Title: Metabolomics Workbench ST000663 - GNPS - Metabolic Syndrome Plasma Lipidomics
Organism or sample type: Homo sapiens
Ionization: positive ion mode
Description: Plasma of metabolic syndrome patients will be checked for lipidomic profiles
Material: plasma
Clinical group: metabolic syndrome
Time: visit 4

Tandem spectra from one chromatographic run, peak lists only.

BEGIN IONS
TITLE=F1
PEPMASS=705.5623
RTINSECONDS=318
705.566 100
184.074 28
185.077 12
186.079 9
187.083 6
632.312 3
702.543 2
701.565 2
124.997 1
525.520 1
701.587 1
703.581 1
END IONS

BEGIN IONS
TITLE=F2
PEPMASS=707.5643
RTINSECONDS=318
707.564 100
648.490 21
524.501 16
500.482 2
494.488 2
518.488 1
86.098 1
524.536 1
523.508 1
END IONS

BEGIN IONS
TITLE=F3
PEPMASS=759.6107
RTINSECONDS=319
701.554 100
184.074 35
END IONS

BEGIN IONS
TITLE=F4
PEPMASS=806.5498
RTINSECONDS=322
806.552 100
661.467 36
184.074 24
606.403 3
760.544 3
660.461 3
550.348 2
706.466 2
662.479 1
621.536 1
621.433 1
690.462 1
222.089 1
399.246 1
607.428 1
650.439 1
603.541 1
478.330 1
END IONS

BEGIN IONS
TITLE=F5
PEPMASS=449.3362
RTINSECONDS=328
59.063 100
449.336 100
431.384 17
431.356 6
432.357 4
149.023 2
END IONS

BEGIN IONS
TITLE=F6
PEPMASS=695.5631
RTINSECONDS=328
695.561 100
636.495 40
512.500 22
580.541 16
580.522 2
512.534 2
482.512 1
530.513 1
488.483 1
END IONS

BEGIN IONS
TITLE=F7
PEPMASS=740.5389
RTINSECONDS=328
740.533 100
88.113 11
184.070 8
429.363 2
350.360 1
END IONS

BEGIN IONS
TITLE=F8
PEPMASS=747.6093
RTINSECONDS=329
689.557 100
184.073 40
747.606 13
END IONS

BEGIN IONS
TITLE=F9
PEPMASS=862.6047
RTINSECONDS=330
804.549 100
862.613 24
184.073 12
802.508 7
775.559 5
602.512 3
520.486 3
844.602 3
416.215 3
END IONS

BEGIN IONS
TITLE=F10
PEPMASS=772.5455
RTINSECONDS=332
772.542 100
712.539 23
184.073 15
653.460 6
529.480 2
711.536 1
770.099 1
469.360 1
219.175 1
188.948 1
755.501 1
711.568 1
END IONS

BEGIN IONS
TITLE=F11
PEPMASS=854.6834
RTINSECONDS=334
391.284 100
429.373 33
149.023 18
854.678 12
279.159 9
167.034 7
447.345 5
261.150 5
810.500 3
408.308 3
184.073 3
447.387 2
END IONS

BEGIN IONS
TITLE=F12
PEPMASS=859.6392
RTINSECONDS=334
413.264 100
469.360 16
184.072 5
799.517 3
END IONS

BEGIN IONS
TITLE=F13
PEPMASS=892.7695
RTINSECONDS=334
615.523 100
614.520 32
613.515 23
875.551 22
429.372 14
165.092 7
892.758 4
328.291 4
446.394 3
327.287 3
805.539 3
END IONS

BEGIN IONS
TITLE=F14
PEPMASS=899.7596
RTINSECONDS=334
453.390 100
899.767 53
882.637 10
839.495 7
452.383 5
839.538 5
837.497 5
615.521 4
711.534 4
558.529 3
882.592 3
558.549 3
725.562 2
END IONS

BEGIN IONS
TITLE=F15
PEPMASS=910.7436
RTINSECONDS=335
429.373 100
447.347 34
893.755 8
464.406 7
289.177 2
END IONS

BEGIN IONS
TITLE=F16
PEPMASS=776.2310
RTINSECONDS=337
776.227 100
355.069 48
371.102 48
445.119 26
429.089 25
741.194 20
503.107 19
730.532 14
341.016 14
281.051 13
184.073 11
223.062 7
297.084 7
519.136 6
266.998 5
389.108 5
268.984 4
299.062 4
END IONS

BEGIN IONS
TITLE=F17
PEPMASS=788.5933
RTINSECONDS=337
730.535 100
788.587 33
184.073 17
END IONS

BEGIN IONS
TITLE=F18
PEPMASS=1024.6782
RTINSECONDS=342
1024.670 100
1006.660 69
520.505 66
844.609 14
264.267 12
538.521 12
862.615 10
502.497 10
219.175 8
1007.478 7
951.424 6
682.558 5
830.573 4
700.583 3
700.558 3
756.542 2
964.515 2
504.497 2
END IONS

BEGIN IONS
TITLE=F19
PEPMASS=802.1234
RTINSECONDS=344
219.174 100
784.521 13
203.143 4
728.457 2
END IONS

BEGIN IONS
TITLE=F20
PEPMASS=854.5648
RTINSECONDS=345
854.562 100
577.516 31
184.072 14
837.541 4
794.499 1
795.484 1
671.490 1
END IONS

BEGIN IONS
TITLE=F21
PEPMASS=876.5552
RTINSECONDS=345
876.548 100
693.491 33
817.467 18
778.510 8
601.528 7
816.517 6
693.453 4
693.531 1
577.520 1
END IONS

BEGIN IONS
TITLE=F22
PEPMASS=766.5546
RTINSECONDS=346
766.543 100
184.074 18
625.521 18
756.543 9
757.546 8
725.538 7
313.269 6
759.557 4
583.477 3
749.484 3
731.160 3
707.418 2
577.513 2
213.171 1
186.084 1
385.221 1
713.511 1
390.289 1
END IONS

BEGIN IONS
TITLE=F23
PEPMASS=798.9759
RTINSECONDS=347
391.285 100
184.074 93
781.564 59
782.555 50
780.546 41
745.602 19
781.542 18
279.156 15
149.025 14
613.513 12
615.463 8
113.132 7
407.658 6
792.546 6
615.485 5
261.147 5
524.302 5
483.359 4
END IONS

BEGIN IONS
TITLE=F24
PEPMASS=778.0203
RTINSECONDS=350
757.553 100
756.552 97
184.074 69
758.555 28
704.573 8
725.547 7
185.075 7
703.564 2
END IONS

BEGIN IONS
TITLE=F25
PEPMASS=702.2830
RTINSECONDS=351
184.072 100
371.087 22
355.081 22
371.111 11
END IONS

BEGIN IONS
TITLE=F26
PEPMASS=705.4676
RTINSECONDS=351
184.073 100
185.077 27
186.077 9
125.000 4
86.098 2
687.566 2
END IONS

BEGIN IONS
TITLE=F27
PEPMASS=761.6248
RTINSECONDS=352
703.571 100
184.073 27
END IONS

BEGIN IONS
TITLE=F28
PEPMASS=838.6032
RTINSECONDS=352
780.549 100
838.600 15
184.073 13
653.538 3
END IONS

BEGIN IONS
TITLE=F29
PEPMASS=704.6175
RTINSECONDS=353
184.073 100
185.076 41
686.565 10
125.000 6
702.313 5
86.098 3
END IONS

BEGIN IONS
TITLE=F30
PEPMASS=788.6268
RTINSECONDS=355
788.622 100
184.073 21
603.532 12
647.501 10
599.495 1
729.503 1
783.584 1
770.614 1
776.574 1
777.586 1
781.535 1
782.556 1
361.269 1
502.330 1
END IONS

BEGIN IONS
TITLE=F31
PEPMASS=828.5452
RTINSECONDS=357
828.546 100
769.476 14
645.484 13
184.074 3
770.554 2
623.501 1
783.572 1
782.570 1
825.906 1
END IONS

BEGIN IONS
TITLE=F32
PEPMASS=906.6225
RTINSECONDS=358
629.539 100
628.535 33
627.532 22
889.568 21
341.304 3
342.310 3
END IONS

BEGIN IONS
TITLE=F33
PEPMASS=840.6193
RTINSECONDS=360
782.566 100
184.073 15
END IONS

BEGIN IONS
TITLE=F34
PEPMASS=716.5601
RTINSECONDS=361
716.554 100
184.073 27
698.556 11
536.504 4
264.267 3
518.489 3
575.495 3
506.495 1
520.509 1
355.062 1
END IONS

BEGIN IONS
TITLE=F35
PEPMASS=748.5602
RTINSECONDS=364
748.567 100
184.074 15
607.498 4
546.522 4
528.511 3
386.271 3
719.016 3
341.098 1
475.794 1
731.491 1
387.287 1
185.075 1
END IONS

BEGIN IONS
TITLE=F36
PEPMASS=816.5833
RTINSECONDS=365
816.583 100
807.566 90
808.568 82
806.561 50
184.073 36
809.572 24
185.075 4
END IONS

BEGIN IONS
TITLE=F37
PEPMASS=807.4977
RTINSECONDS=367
184.074 100
185.077 21
804.972 7
125.000 5
END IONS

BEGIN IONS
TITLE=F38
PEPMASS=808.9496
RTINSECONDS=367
184.074 100
185.077 39
186.078 15
805.974 10
125.000 5
86.098 2
END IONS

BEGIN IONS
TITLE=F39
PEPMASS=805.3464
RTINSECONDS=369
784.572 100
783.568 96
184.074 83
785.577 61
782.569 44
621.484 22
786.584 18
185.076 14
186.078 6
746.483 6
745.484 5
622.484 5
758.563 5
769.500 4
760.595 4
759.569 3
717.586 3
746.462 2
END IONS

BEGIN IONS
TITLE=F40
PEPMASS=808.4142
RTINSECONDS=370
184.073 100
185.076 18
186.077 5
125.000 4
805.975 3
END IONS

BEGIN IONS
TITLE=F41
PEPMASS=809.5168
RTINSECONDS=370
184.073 100
185.076 26
186.077 14
806.565 3
806.969 3
END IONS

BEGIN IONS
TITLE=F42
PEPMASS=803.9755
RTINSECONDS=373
782.565 100
783.570 88
184.074 64
758.566 46
784.576 5
185.076 4
END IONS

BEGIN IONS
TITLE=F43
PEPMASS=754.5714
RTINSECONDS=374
754.568 100
184.073 35
732.541 11
733.558 9
185.073 4
468.332 2
END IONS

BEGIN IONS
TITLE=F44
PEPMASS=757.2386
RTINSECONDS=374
184.072 100
754.179 2
END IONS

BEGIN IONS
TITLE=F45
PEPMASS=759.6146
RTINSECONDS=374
184.073 100
185.076 34
757.134 17
125.000 9
184.962 7
86.098 4
497.339 4
184.850 4
496.337 3
576.505 3
503.330 2
END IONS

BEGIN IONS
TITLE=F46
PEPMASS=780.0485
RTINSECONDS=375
759.570 100
758.566 93
184.073 64
760.565 22
185.076 6
END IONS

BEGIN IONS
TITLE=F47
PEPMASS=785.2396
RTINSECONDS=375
184.073 100
185.076 26
186.077 10
125.000 4
END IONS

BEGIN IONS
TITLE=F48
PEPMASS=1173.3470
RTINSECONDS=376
782.567 100
1173.341 37
758.566 36
806.564 21
780.545 17
184.073 11
805.548 9
759.571 7
783.567 7
804.553 6
784.576 5
794.587 4
760.595 4
793.601 4
808.586 4
805.572 3
781.552 3
796.588 3
END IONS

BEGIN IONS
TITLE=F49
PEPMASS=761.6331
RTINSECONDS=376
184.074 100
185.076 40
186.078 29
759.135 5
187.081 4
125.000 3
END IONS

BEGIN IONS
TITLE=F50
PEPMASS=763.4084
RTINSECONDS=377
184.074 100
185.077 71
186.079 47
187.079 28
760.573 26
759.559 26
623.504 19
86.097 5
759.592 5
END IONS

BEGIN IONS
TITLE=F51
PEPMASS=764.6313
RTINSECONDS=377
623.501 100
579.532 78
END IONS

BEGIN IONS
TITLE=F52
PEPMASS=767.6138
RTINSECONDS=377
758.565 100
759.568 77
184.073 28
185.076 2
END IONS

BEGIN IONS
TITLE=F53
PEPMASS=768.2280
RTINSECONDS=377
759.570 100
758.566 72
760.573 55
184.074 33
185.076 5
END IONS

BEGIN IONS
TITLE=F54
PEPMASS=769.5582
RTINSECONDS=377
760.569 100
759.571 95
758.568 87
580.535 70
761.576 68
184.072 64
762.568 19
185.073 18
721.472 14
597.473 11
502.324 8
575.494 8
762.608 7
628.518 4
752.542 4
125.002 3
86.097 3
585.247 2
END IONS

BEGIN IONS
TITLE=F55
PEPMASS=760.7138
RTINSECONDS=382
184.074 100
185.077 39
186.078 17
758.134 6
125.000 3
END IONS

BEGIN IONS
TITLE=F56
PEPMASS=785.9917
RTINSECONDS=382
184.074 100
185.077 35
783.062 11
125.001 7
86.099 3
523.357 2
END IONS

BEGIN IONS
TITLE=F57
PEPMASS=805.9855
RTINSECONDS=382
785.584 100
784.582 98
184.074 61
786.585 7
185.078 5
747.572 3
758.564 2
759.572 2
END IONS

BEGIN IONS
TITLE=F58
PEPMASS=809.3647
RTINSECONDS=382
184.074 100
185.077 5
125.001 4
86.098 2
END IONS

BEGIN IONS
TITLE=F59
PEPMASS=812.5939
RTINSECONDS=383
812.589 100
627.533 29
184.074 12
753.482 4
185.077 4
186.078 4
341.300 3
785.580 2
784.574 1
808.594 1
187.081 1
809.579 1
786.591 1
361.273 1
END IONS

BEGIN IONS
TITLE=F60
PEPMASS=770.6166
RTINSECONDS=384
581.538 100
580.535 26
579.533 15
753.548 7
184.074 6
END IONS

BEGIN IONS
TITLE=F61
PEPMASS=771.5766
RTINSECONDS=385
582.541 100
771.575 67
580.535 47
581.542 46
184.074 26
754.546 10
758.577 9
758.555 8
600.492 6
579.533 6
385.265 5
630.502 3
386.245 3
718.547 2
575.502 2
387.248 2
END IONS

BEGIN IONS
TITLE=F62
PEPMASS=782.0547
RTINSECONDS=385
184.074 100
759.571 39
760.565 32
761.581 19
762.576 12
598.487 11
758.577 10
185.077 9
722.478 9
764.518 8
576.516 4
780.547 4
125.000 3
86.100 3
186.075 2
END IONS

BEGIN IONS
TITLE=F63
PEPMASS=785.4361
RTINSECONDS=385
184.074 100
185.077 13
125.001 4
783.067 3
86.098 2
END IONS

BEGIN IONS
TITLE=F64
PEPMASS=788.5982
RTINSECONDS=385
788.593 100
184.074 15
185.075 6
186.077 5
187.082 2
784.592 1
603.534 1
785.590 1
758.559 1
786.584 1
END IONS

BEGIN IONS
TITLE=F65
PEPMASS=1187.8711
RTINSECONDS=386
784.579 100
785.581 45
806.558 41
772.577 24
808.575 19
807.567 16
773.585 13
184.073 10
809.584 9
783.570 6
786.592 4
759.581 4
782.564 4
810.586 3
811.582 3
797.573 3
758.563 3
796.593 2
END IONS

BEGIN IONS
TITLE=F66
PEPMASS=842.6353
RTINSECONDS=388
784.584 100
842.630 22
184.073 13
END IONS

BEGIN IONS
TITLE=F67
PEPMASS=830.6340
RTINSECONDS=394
772.581 100
184.074 18
743.578 18
771.490 15
647.498 14
END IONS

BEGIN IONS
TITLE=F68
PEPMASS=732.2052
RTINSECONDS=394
184.074 100
125.000 4
713.593 3
86.098 2
END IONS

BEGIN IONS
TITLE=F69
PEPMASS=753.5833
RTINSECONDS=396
753.581 100
694.506 31
570.520 16
742.554 3
184.074 3
734.573 2
580.535 2
737.605 2
478.332 1
612.529 1
610.538 1
742.581 1
388.284 1
731.617 1
386.289 1
146.978 1
END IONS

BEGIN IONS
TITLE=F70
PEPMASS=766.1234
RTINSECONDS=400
580.536 100
184.073 66
625.513 24
186.077 15
185.075 11
579.539 8
625.535 7
581.547 7
577.535 5
760.598 5
328.288 3
187.084 3
526.355 3
188.082 3
624.520 2
578.676 2
END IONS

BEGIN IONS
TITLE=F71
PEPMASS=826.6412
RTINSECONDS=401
768.588 100
184.074 35
766.579 13
766.620 6
185.076 4
627.525 3
817.596 3
END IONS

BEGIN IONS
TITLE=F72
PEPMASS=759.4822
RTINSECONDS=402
184.073 100
185.075 15
186.079 5
124.999 2
END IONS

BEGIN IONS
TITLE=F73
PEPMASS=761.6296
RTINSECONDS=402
184.074 100
185.077 39
759.141 13
125.000 7
86.098 3
497.341 3
496.340 2
END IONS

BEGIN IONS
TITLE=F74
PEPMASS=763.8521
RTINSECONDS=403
184.074 100
185.077 44
186.078 33
761.142 5
187.081 4
125.000 3
761.584 2
END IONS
